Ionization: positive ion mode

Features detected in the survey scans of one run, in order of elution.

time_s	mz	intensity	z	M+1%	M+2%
451	110.018	2.4e1	-	-	-
451	102.011	1.6e1	-	-	-
452	165.130	5.9e1	-	-	-
452	186.961	3.9e1	-	-	-
452	238.067	2.5e1	-	-	-
453	165.126	6.5e1	-	-	-
453	283.065	3.2e1	-	-	-
453	241.881	1.4e1	-	-	-
455	613.294	3.1e1	-	-	-
455	121.100	1.7e1	-	-	-
455	696.384	5.0e1	-	-	-
455	367.157	4.1e1	-	-	-
455	151.114	3.7e1	-	-	-
455	661.484	3.0e1	-	-	-
456	625.462	7.2e1	1	34	-
456	1098.546	7.0e1	-	-	-
456	607.450	6.4e1	1	38	-
456	135.115	5.7e1	-	-	-
456	267.063	5.2e1	-	-	-
456	1100.538	4.1e1	-	-	-
456	426.168	3.6e1	-	-	-
456	699.427	3.6e1	-	-	-
456	1045.645	3.2e1	-	-	-
456	589.452	3.0e1	-	-	-
456	723.392	2.9e1	-	-	-
456	125.097	2.4e1	-	-	-
456	337.196	1.7e1	-	-	-
456	882.460	1.7e1	-	-	-
456	131.081	1.3e1	-	-	-
456	356.042	1.2e1	-	-	-
456	376.305	6.9e1	-	-	-
456	481.313	6.3e1	-	-	-
456	133.101	6.2e1	-	-	-
456	135.118	5.3e1	-	-	-
456	721.394	3.8e1	-	-	-
456	308.096	3.1e1	-	-	-
456	1068.591	2.3e1	-	-	-
456	1103.540	2.1e1	-	-	-
456	725.397	2.0e1	-	-	-
456	779.316	1.7e1	-	-	-
456	111.084	1.4e1	-	-	-
457	362.291	6.5e1	1	36	-
457	713.398	6.3e1	-	-	-
457	267.071	5.4e1	-	-	-
457	1101.559	3.0e1	-	-	-
457	111.985	1.6e1	-	-	-
457	117.073	1.5e1	-	-	-
457	123.118	1.1e1	-	-	-
457	259.208	4.2e1	-	-	-
457	809.292	1.1e1	-	-	-
459	186.956	3.5e1	-	-	-
459	100.511	1.6e1	-	-	-
459	139.983	1.5e1	-	-	-
459	324.079	1.1e1	-	-	-
460	141.961	3.9e1	-	-	-
460	130.010	1.1e1	-	-	-
460	110.017	2.0e1	-	-	-
461	115.966	1.8e1	-	-	-
461	112.958	1.3e1	-	-	-
462	536.151	2.3e1	-	-	-
462	119.087	5.0e1	-	-	-
462	749.299	4.2e1	1	54	-
463	273.080	3.4e1	-	-	-
463	310.097	2.4e1	-	-	-
463	105.071	2.1e1	-	-	-
463	538.154	1.9e1	-	-	-
463	169.980	1.6e1	-	-	-
463	272.092	1.2e1	-	-	-
463	267.117	4.7e1	-	-	-
463	237.148	3.0e1	-	-	-
464	121.104	1.8e1	-	-	-
465	102.016	1.4e1	-	-	-
466	112.017	3.6e1	-	-	-
466	186.957	4.2e1	-	-	-
467	111.983	2.6e1	-	-	-
467	156.965	1.2e1	-	-	-
467	115.964	1.6e1	-	-	-
469	141.961	5.9e1	-	-	-
469	110.021	2.4e1	-	-	-
469	100.510	2.2e1	-	-	-
470	143.967	1.1e1	-	-	-
471	154.995	1.9e1	-	-	-
471	156.970	1.3e1	-	-	-
471	171.995	1.2e1	-	-	-
472	293.220	1.1e1	-	-	-
473	159.971	1.5e1	-	-	-
474	524.269	1.8e1	-	-	-
474	186.959	3.7e1	-	-	-
474	115.964	1.7e1	-	-	-
475	683.281	1.6e1	-	-	-
476	258.232	3.1e1	-	-	-
476	679.258	3.1e1	-	-	-
476	684.249	2.5e1	-	-	-
476	159.965	1.7e1	-	-	-
476	143.962	1.6e1	-	-	-
476	602.344	4.0e1	-	-	-
476	680.261	3.6e1	-	-	-
476	728.234	1.1e1	-	-	-
477	1222.561	3.7e1	-	-	-
477	158.005	3.0e1	-	-	-
477	623.279	2.9e1	1	31	-
477	616.369	2.8e1	-	-	-
477	1224.519	2.0e1	-	-	-
477	610.283	2.0e1	-	-	-
477	445.295	1.6e1	-	-	-
477	127.037	1.5e1	-	-	-
477	904.287	1.2e1	-	-	-
477	319.251	1.2e1	-	-	-
477	1222.542	3.7e1	1	103	-
477	312.119	2.8e1	-	-	-
477	628.357	1.6e1	-	-	-
478	630.386	2.8e1	-	-	-
478	275.201	1.9e1	-	-	-
478	130.009	1.8e1	-	-	-
478	241.883	1.2e1	-	-	-
478	485.289	5.4e1	-	-	-
478	565.303	3.6e1	-	-	-
478	529.281	3.4e1	-	-	-
478	605.285	2.6e1	-	-	-
479	569.311	5.1e1	-	-	-
479	621.241	1.8e1	-	-	-
479	636.223	5.6e1	1	58	-
480	182.983	1.2e1	-	-	-
480	184.979	1.5e1	-	-	-
481	186.957	4.2e1	-	-	-
481	102.090	1.1e1	-	-	-
482	169.975	2.0e1	-	-	-
483	158.003	2.9e1	-	-	-
484	302.262	1.4e1	-	-	-
484	112.016	5.0e1	-	-	-
484	679.253	2.2e1	-	-	-
484	112.964	2.1e1	-	-	-
485	557.166	3.6e1	-	-	-
485	102.095	1.2e1	-	-	-
485	130.969	5.6e1	-	-	-
485	301.255	5.4e1	-	-	-
485	141.960	5.1e1	-	-	-
485	885.248	1.3e1	-	-	-
486	880.286	2.0e1	-	-	-
486	130.013	1.9e1	-	-	-
488	111.521	1.6e1	-	-	-
489	154.992	2.6e1	-	-	-
489	139.984	2.1e1	-	-	-
490	149.022	2.4e1	-	-	-
492	228.195	2.5e1	-	-	-
493	102.015	1.2e1	-	-	-
493	115.964	1.9e1	-	-	-
495	141.963	5.9e1	-	-	-
495	112.017	4.6e1	-	-	-
496	184.986	1.9e1	-	-	-
496	114.970	1.5e1	-	-	-
496	186.959	5.3e1	-	-	-
498	158.007	2.6e1	-	-	-
498	128.950	5.9e1	-	-	-
501	228.197	4.9e1	-	-	-
501	128.953	5.3e1	-	-	-
501	111.983	2.1e1	-	-	-
501	143.956	1.5e1	-	-	-
502	130.011	1.8e1	-	-	-
503	141.959	4.4e1	-	-	-
503	182.979	1.4e1	-	-	-
503	1462.021	1.2e1	-	-	-
504	113.016	1.1e1	-	-	-
504	366.147	2.1e1	-	-	-
504	171.991	1.2e1	-	-	-
505	112.959	1.6e1	-	-	-
506	115.967	2.4e1	-	-	-
506	143.042	1.2e1	-	-	-
506	158.008	2.5e1	-	-	-
507	139.990	2.3e1	-	-	-
507	144.981	1.1e1	-	-	-
508	141.962	5.8e1	-	-	-
508	128.955	5.2e1	-	-	-
508	497.312	1.3e1	-	-	-
509	130.966	6.4e1	-	-	-
509	143.961	1.1e1	-	-	-
510	115.964	1.8e1	-	-	-
510	182.976	1.5e1	-	-	-
510	112.960	1.5e1	-	-	-
511	171.993	1.8e1	-	-	-
511	169.978	2.0e1	-	-	-
511	184.980	1.5e1	-	-	-
513	130.009	1.8e1	-	-	-
513	102.092	1.2e1	-	-	-
514	102.019	1.3e1	-	-	-
514	159.966	1.5e1	-	-	-
516	115.968	2.4e1	-	-	-
516	154.990	1.6e1	-	-	-
517	111.984	3.1e1	-	-	-
518	102.010	1.2e1	-	-	-
519	158.002	3.1e1	-	-	-
519	145.931	1.3e1	-	-	-
520	112.960	2.0e1	-	-	-
520	113.061	1.1e1	-	-	-
520	139.987	2.0e1	-	-	-
521	158.005	2.8e1	-	-	-
521	111.521	1.3e1	-	-	-
522	186.955	3.6e1	-	-	-
522	114.971	1.2e1	-	-	-
523	169.978	1.7e1	-	-	-
524	130.007	1.5e1	-	-	-
524	117.957	1.2e1	-	-	-
524	141.961	5.4e1	-	-	-
525	110.018	2.9e1	-	-	-
527	158.001	2.4e1	-	-	-
527	112.518	1.3e1	-	-	-
527	149.953	1.1e1	-	-	-
527	111.985	2.0e1	-	-	-
528	128.953	5.2e1	-	-	-
529	130.968	5.4e1	-	-	-
529	171.997	1.3e1	-	-	-
529	111.520	1.2e1	-	-	-
531	186.957	4.6e1	-	-	-
531	102.010	1.4e1	-	-	-
532	303.892	1.2e1	-	-	-
533	111.983	2.5e1	-	-	-
533	111.516	1.2e1	-	-	-
534	141.962	6.4e1	-	-	-
534	143.961	1.2e1	-	-	-
534	275.201	6.4e1	-	-	-
535	139.989	2.2e1	-	-	-
535	235.172	1.4e1	-	-	-
537	186.954	4.4e1	-	-	-
537	141.957	4.6e1	-	-	-
539	186.960	4.1e1	-	-	-
540	297.233	1.5e1	-	-	-
540	111.518	1.6e1	-	-	-
541	115.967	2.9e1	-	-	-
541	279.235	2.2e1	-	-	-
541	142.977	1.1e1	-	-	-
542	159.973	1.4e1	-	-	-
542	110.019	2.9e1	-	-	-
542	100.507	2.5e1	-	-	-
542	114.970	1.2e1	-	-	-
542	102.010	1.1e1	-	-	-
542	143.967	1.1e1	-	-	-
543	169.974	1.5e1	-	-	-
543	186.955	3.1e1	-	-	-
543	130.012	1.9e1	-	-	-
544	154.986	2.4e1	-	-	-
544	143.961	2.1e1	-	-	-
544	117.955	1.8e1	-	-	-
545	149.025	1.1e1	-	-	-
546	410.171	3.3e1	-	-	-
546	425.136	5.6e1	-	-	-
546	795.328	4.4e1	1	60	-
547	419.222	4.2e1	-	-	-
547	102.092	1.7e1	-	-	-
547	221.046	1.3e1	-	-	-
547	490.109	1.1e1	-	-	-
547	486.098	5.0e1	-	-	-
547	467.222	3.3e1	-	-	-
547	158.002	2.7e1	-	-	-
547	147.066	2.2e1	-	-	-
547	490.242	1.7e1	-	-	-
547	811.302	1.6e1	-	-	-
547	149.021	1.1e1	-	-	-
548	281.102	4.6e1	-	-	-
548	366.046	2.9e1	-	-	-
548	369.171	4.3e1	-	-	-
548	321.041	1.7e1	1	29	82
549	288.291	3.3e1	-	-	-
549	488.262	2.8e1	-	-	-
549	130.009	1.7e1	-	-	-
550	129.059	1.3e1	-	-	-
552	158.005	2.9e1	-	-	-
552	111.523	1.5e1	-	-	-
552	130.004	1.2e1	-	-	-
553	128.952	5.2e1	-	-	-
553	186.961	3.5e1	-	-	-
553	154.995	1.8e1	-	-	-
553	145.935	1.5e1	-	-	-
554	186.958	4.3e1	-	-	-
554	130.967	5.0e1	-	-	-
555	110.016	3.0e1	-	-	-
555	156.970	1.4e1	-	-	-
557	182.982	1.7e1	-	-	-
557	139.991	2.1e1	-	-	-
559	171.991	1.3e1	-	-	-
560	158.002	2.9e1	-	-	-
560	154.997	2.3e1	-	-	-
561	111.984	2.4e1	-	-	-
561	159.960	1.3e1	-	-	-
561	102.012	1.2e1	-	-	-
561	241.889	2.0e1	-	-	-
561	125.962	1.3e1	-	-	-
562	141.961	5.5e1	-	-	-
562	128.956	5.3e1	-	-	-
562	143.960	2.0e1	-	-	-
563	112.957	1.6e1	-	-	-
563	114.970	1.1e1	-	-	-
563	171.994	1.1e1	-	-	-
564	186.957	4.8e1	-	-	-
564	111.519	1.7e1	-	-	-
565	153.983	1.2e1	-	-	-
567	113.965	6.4e1	-	-	-
568	128.952	4.8e1	-	-	-
569	130.966	4.6e1	-	-	-
570	112.960	1.4e1	-	-	-
570	130.968	4.7e1	-	-	-
570	186.957	4.4e1	-	-	-
570	158.006	2.8e1	-	-	-
571	169.982	1.7e1	-	-	-
571	130.014	1.2e1	-	-	-
573	139.991	2.6e1	-	-	-
573	112.517	1.1e1	-	-	-
574	158.000	3.0e1	-	-	-
575	275.202	2.5e1	-	-	-
577	112.965	1.6e1	-	-	-
578	143.963	1.8e1	-	-	-
578	115.966	3.0e1	-	-	-
579	257.225	1.2e1	-	-	-
580	139.988	2.4e1	-	-	-
580	158.003	3.0e1	-	-	-
580	143.959	1.8e1	-	-	-
580	112.958	1.6e1	-	-	-
581	194.123	1.8e1	-	-	-
582	182.990	1.3e1	-	-	-
584	115.967	1.9e1	-	-	-
584	293.215	1.1e1	-	-	-
585	157.998	2.3e1	-	-	-
585	100.508	2.3e1	-	-	-
585	154.992	2.5e1	-	-	-
585	241.886	2.2e1	-	-	-
586	954.466	1.1e1	-	-	-
586	111.984	2.1e1	-	-	-
587	1179.617	3.2e1	-	-	-
587	944.304	1.4e1	-	-	-
587	943.282	1.1e1	-	-	-
587	158.003	2.4e1	-	-	-
587	139.992	2.3e1	-	-	-
588	953.486	3.4e1	-	-	-
588	1191.359	3.1e1	-	-	-
588	943.884	2.1e1	-	-	-
588	954.102	1.6e1	-	-	-
588	1180.149	1.4e1	-	-	-
588	954.269	1.2e1	-	-	-
588	946.716	1.2e1	-	-	-
588	114.969	1.2e1	-	-	-
588	130.008	1.8e1	-	-	-
588	953.873	1.7e1	-	-	-
588	944.698	1.3e1	-	-	-
589	1191.632	2.4e1	-	-	-
589	953.100	2.0e1	-	-	-
590	943.496	2.1e1	-	-	-
590	115.963	1.7e1	-	-	-
590	184.984	1.6e1	-	-	-
590	1192.129	1.4e1	-	-	-
590	947.065	1.2e1	-	-	-
591	1191.903	1.3e1	-	-	-
591	113.017	1.6e1	-	-	-
592	171.995	1.3e1	-	-	-
592	111.981	2.0e1	-	-	-
593	159.967	1.1e1	-	-	-
594	115.966	1.9e1	-	-	-
594	186.961	4.1e1	-	-	-
595	241.883	1.9e1	-	-	-
596	154.993	2.1e1	-	-	-
599	387.194	4.1e1	-	-	-
601	130.009	1.4e1	-	-	-
601	143.961	2.1e1	-	-	-
601	159.970	1.3e1	-	-	-
602	110.018	4.1e1	-	-	-
602	139.990	2.8e1	-	-	-
602	113.965	6.0e1	-	-	-
603	115.966	2.5e1	-	-	-
604	416.210	6.1e1	-	-	-
604	165.987	1.5e1	-	-	-
606	502.288	3.1e1	-	-	-
606	432.238	1.2e1	-	-	-
607	158.000	2.4e1	-	-	-
608	141.001	1.2e1	-	-	-
608	111.979	1.5e1	-	-	-
610	154.994	2.0e1	-	-	-
610	102.011	1.2e1	-	-	-
610	191.179	4.9e1	-	-	-
611	347.294	2.5e1	-	-	-
611	182.977	1.6e1	-	-	-
612	338.240	2.8e1	-	-	-
612	149.127	1.2e1	-	-	-
613	153.133	1.2e1	-	-	-
613	332.272	1.1e1	-	-	-
613	113.018	1.1e1	-	-	-
614	186.961	4.3e1	-	-	-
614	295.223	1.5e1	-	-	-
614	1032.512	1.3e1	1	77	-
614	100.509	2.6e1	-	-	-
614	115.962	1.9e1	-	-	-
616	149.134	1.2e1	-	-	-
616	191.181	5.3e1	-	-	-
616	111.518	1.9e1	-	-	-
617	135.118	6.9e1	-	-	-
617	391.329	3.4e1	-	-	-
617	678.384	3.1e1	-	-	-
617	153.128	1.2e1	-	-	-
618	297.240	3.5e1	-	-	-
619	415.212	4.7e1	-	-	-
619	121.104	2.7e1	-	-	-
619	1044.017	6.5e1	2	98	-
619	707.330	5.8e1	-	-	-
